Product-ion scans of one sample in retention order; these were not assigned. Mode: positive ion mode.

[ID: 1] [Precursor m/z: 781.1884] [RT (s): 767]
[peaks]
153.042[43]
163.006[31]
225.043[55]
265.099[24]
284.014[28]
285.006[52]
299.070[56]
346.980[26]
356.064[43]
360.023[24]
362.021[34]
371.099[82]
372.135[28]
373.095[73]
416.015[33]
431.085[40]
445.126[42]
447.121[36]
505.097[29]
693.986[46]
779.476[26]
781.185[1000]

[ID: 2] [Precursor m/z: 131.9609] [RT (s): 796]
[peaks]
103.960[67]
107.916[91]
109.017[106]
121.966[1000]
123.962[88]
131.962[100]

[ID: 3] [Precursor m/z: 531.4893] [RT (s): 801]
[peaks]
137.058[117]
157.091[85]
168.038[64]
186.904[78]
200.086[95]
200.975[60]
203.048[78]
219.176[92]
241.025[49]
246.032[49]
271.145[60]
333.172[71]
340.966[49]
354.929[67]
360.971[81]
362.784[67]
365.198[120]
368.171[64]
386.908[49]
528.922[67]
529.265[110]
531.490[1000]

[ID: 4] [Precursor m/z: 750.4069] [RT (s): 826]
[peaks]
119.092[36]
191.146[36]
225.162[55]
289.105[46]
317.033[65]
331.152[46]
387.208[78]
409.227[39]
415.090[43]
425.201[39]
471.146[68]
489.175[40]
505.187[36]
573.228[45]
582.218[37]
653.347[36]
693.361[137]
694.366[58]
709.384[1000]
710.385[385]
711.380[436]
712.384[270]

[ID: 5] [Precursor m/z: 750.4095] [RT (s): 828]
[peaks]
271.072[20]
331.154[20]
471.150[30]
677.323[22]
693.351[60]
694.360[35]
695.348[42]
696.351[30]
709.381[1000]
710.320[23]
710.383[375]
711.382[368]
712.382[145]
713.381[28]

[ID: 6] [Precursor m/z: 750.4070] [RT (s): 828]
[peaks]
331.140[35]
333.074[32]
335.049[27]
471.159[21]
487.184[27]
491.176[20]
505.168[31]
523.206[23]
656.332[23]
693.349[107]
694.351[47]
695.345[50]
709.380[1000]
710.380[449]
711.377[533]
712.382[158]
713.383[42]

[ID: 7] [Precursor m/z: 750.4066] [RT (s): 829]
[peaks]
237.107[22]
331.149[25]
333.068[26]
387.208[26]
431.121[20]
471.144[32]
489.162[23]
521.223[20]
653.318[37]
693.347[125]
694.355[52]
695.357[55]
696.338[29]
709.380[1000]
710.381[407]
711.381[420]
712.390[124]
713.373[28]

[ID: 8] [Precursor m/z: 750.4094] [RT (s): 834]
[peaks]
148.050[75]
219.098[70]
247.084[72]
271.057[72]
315.068[98]
333.052[70]
386.234[78]
401.203[88]
432.963[78]
449.134[75]
450.128[90]
487.184[90]
491.217[78]
636.995[70]
653.343[96]
693.346[235]
694.349[98]
695.345[160]
709.379[992]
710.381[734]
711.379[1000]
712.372[245]

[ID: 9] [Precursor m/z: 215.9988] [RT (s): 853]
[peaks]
87.977[719]
94.900[113]
100.964[77]
114.025[145]
115.964[104]
133.927[177]
151.943[50]
153.938[100]
170.979[109]
173.965[86]
173.988[1000]
174.984[118]
185.028[91]
191.999[104]
197.989[100]
198.091[118]
212.014[136]
213.110[104]

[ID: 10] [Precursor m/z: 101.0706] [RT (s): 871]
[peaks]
101.070[1000]

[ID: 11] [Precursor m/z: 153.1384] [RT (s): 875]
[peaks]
152.113[123]
153.100[62]
153.138[1000]

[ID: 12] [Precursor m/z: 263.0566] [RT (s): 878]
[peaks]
121.964[206]
138.103[101]
144.983[405]
162.984[101]
181.004[1000]
181.965[66]
192.221[43]
204.021[712]
204.175[43]
205.021[109]
206.037[82]
260.895[74]

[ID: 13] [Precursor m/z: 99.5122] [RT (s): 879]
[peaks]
78.998[58]
83.084[48]
83.997[68]
88.005[391]
89.002[213]
92.948[25]
95.945[20]
96.907[29]
97.010[1000]
98.006[301]

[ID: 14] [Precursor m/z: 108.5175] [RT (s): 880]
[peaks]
78.999[40]
87.004[49]
89.952[43]
97.010[279]
97.942[57]
98.014[1000]
98.889[32]
98.940[45]
101.071[28]

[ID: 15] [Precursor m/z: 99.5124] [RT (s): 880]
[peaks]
74.937[33]
78.998[30]
88.004[537]
89.002[94]
91.001[26]
92.946[48]
97.010[1000]
98.008[277]

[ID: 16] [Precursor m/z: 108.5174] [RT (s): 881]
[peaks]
78.001[125]
79.003[98]
80.931[110]
82.927[129]
86.007[125]
87.004[776]
88.004[216]
94.011[98]
95.012[192]
96.011[521]
97.992[122]
98.013[1000]
98.943[271]
99.949[67]
100.940[90]
105.012[161]

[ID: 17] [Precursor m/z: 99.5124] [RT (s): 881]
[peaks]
74.936[31]
77.998[25]
78.996[26]
79.008[31]
87.003[120]
88.004[440]
89.002[155]
96.010[42]
97.009[1000]
98.007[264]

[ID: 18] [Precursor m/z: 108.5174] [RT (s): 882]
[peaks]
78.000[156]
79.018[51]
80.930[32]
86.003[49]
87.004[1000]
90.952[62]
95.027[59]
96.010[567]
97.008[84]
97.953[46]
98.013[185]
98.941[27]
98.950[40]
100.942[21]

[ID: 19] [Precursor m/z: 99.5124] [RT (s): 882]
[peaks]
74.934[44]
77.999[108]
79.018[46]
86.928[56]
87.004[432]
88.003[220]
89.007[53]
90.944[58]
93.954[43]
96.009[374]
97.010[1000]
98.009[154]

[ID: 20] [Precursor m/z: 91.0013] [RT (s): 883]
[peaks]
79.015[91]
79.998[77]
85.025[101]
87.005[213]
88.004[1000]
88.022[584]
89.002[255]
90.999[115]

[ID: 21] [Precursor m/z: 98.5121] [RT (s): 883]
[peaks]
77.999[97]
82.997[38]
86.006[59]
87.004[1000]
88.004[129]
96.009[968]
97.009[403]

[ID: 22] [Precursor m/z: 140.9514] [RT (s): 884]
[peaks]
83.927[35]
90.948[119]
98.901[45]
98.975[242]
99.951[33]
100.894[64]
100.946[35]
106.945[45]
108.963[65]
112.955[55]
113.964[73]
114.994[33]
116.986[150]
118.924[31]
130.966[33]
131.952[59]
131.975[56]
132.935[40]
133.950[45]
134.994[60]
138.960[41]
140.951[1000]

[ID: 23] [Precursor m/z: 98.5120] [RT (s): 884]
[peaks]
77.998[126]
78.998[20]
86.006[38]
87.004[1000]
88.005[51]
88.023[29]
96.010[636]
97.009[205]

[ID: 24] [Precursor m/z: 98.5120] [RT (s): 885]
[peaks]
77.999[71]
87.004[1000]
88.003[72]
90.948[54]
96.009[854]
96.105[29]
97.009[193]

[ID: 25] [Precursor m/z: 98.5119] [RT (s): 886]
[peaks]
77.998[56]
82.999[22]
86.006[56]
87.004[1000]
88.003[71]
88.024[57]
88.951[21]
92.066[22]
95.011[67]
95.033[22]
96.009[998]
97.009[194]

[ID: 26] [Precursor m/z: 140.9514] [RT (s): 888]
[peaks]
82.929[43]
88.950[69]
90.948[50]
96.972[55]
97.971[89]
98.977[151]
99.925[67]
109.958[41]
111.968[79]
112.950[65]
113.966[254]
115.968[50]
116.986[287]
118.941[57]
120.957[38]
124.952[50]
129.959[43]
131.025[65]
131.974[100]
137.954[57]
138.958[57]
140.952[1000]

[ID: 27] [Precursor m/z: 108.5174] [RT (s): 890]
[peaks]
77.990[53]
86.005[131]
86.901[32]
87.003[1000]
95.008[61]
96.010[388]
97.008[61]
97.028[188]
98.089[29]
99.013[51]
99.949[84]
105.015[63]
106.033[173]

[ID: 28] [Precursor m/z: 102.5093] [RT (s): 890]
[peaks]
79.018[370]
81.033[111]
84.012[58]
88.024[1000]
97.029[924]
98.029[61]
99.007[111]
100.023[61]
100.989[35]

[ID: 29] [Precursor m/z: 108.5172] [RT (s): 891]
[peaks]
78.000[147]
82.995[48]
86.006[169]
87.005[1000]
89.055[39]
95.983[26]
96.010[556]
97.027[128]
98.020[40]
99.913[39]
99.948[42]
105.018[73]
106.034[128]

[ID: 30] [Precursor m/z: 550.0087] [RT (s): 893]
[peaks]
115.960[559]
133.970[269]
151.982[152]
175.995[128]
204.965[114]
206.928[128]
229.922[124]
247.943[97]
265.944[107]
319.940[107]
440.751[114]
443.004[107]
451.217[131]
453.949[107]
492.394[148]
516.494[107]
526.008[179]
526.991[1000]
527.487[255]
527.608[114]
527.995[138]
535.973[100]

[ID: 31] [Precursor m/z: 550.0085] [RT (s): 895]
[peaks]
95.010[88]
115.961[302]
119.040[92]
133.969[630]
247.943[163]
321.932[125]
326.812[92]
463.709[88]
471.003[105]
481.671[108]
483.695[92]
486.412[142]
491.323[102]
503.492[88]
517.756[115]
519.010[173]
526.502[142]
526.992[1000]
527.470[115]
527.990[356]
529.991[88]
537.015[122]

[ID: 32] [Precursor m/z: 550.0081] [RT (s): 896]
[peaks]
95.009[65]
113.967[105]
115.960[109]
121.951[59]
133.970[146]
153.974[65]
158.986[69]
245.939[89]
247.934[218]
309.837[57]
313.804[55]
321.926[101]
432.965[57]
435.156[93]
444.805[51]
463.254[73]
470.986[63]
472.758[81]
526.995[1000]
527.493[174]
539.497[53]
542.475[63]

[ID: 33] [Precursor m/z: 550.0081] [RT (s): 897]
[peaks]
95.011[91]
114.963[63]
115.955[215]
133.971[299]
134.971[82]
167.933[53]
296.812[55]
342.911[86]
398.304[69]
459.488[53]
465.414[57]
470.990[105]
471.482[61]
496.782[57]
509.484[67]
513.678[109]
517.975[69]
525.997[88]
526.489[116]
526.988[1000]
527.492[141]
536.994[101]

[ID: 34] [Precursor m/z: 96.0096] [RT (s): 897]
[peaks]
77.999[73]
83.998[32]
86.006[125]
87.004[1000]
88.005[48]
89.003[22]
90.948[76]
96.008[353]

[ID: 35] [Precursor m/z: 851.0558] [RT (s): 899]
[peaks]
192.918[79]
244.933[90]
245.933[90]
248.918[104]
279.958[90]
309.902[82]
316.925[72]
319.931[194]
339.940[72]
411.950[86]
431.953[97]
451.944[72]
543.956[72]
544.639[93]
675.961[72]
676.981[125]
719.865[93]
736.409[82]
736.840[125]
747.119[100]
808.012[1000]
809.010[125]

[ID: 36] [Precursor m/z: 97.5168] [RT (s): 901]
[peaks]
86.007[187]
87.005[1000]
88.951[58]
90.950[245]
93.954[31]
96.010[557]

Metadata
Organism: Citrus medica
Instrument: maXis 4G
Strain: Citron
Extract: ethanol
Material: leaf
Study: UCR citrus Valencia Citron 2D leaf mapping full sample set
